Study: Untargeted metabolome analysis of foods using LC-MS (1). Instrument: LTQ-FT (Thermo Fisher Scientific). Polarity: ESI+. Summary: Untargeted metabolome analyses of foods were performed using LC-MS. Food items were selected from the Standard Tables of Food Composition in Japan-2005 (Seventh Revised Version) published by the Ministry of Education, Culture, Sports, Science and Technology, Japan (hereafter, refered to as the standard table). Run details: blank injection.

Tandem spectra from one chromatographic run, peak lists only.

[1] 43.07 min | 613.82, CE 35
Intense (over 50%): 581.89

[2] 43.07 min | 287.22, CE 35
Intense (over 50%): 269.21 287.21
Moderate (10 to 50%): 177.08 184.99 245.92

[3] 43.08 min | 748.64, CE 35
Intense (over 50%): 508.20 599.50

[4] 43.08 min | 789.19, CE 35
Intense (over 50%): 505.27

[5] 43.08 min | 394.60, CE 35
Intense (over 50%): 151.11 353.34
Moderate (10 to 50%): 281.21

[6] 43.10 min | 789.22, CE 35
Intense (over 50%): 368.86 463.25

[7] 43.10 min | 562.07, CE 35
Intense (over 50%): 544.90

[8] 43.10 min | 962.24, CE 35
Intense (over 50%): 853.98
Moderate (10 to 50%): 579.23 882.79
Faint (up to 10%): 776.79

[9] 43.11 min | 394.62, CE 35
Intense (over 50%): 357.97 376.11
Moderate (10 to 50%): 237.18 348.85

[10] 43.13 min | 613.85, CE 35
Intense (over 50%): 595.39

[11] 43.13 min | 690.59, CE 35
Intense (over 50%): 474.68 620.99

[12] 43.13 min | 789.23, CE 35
Intense (over 50%): 239.95 494.47
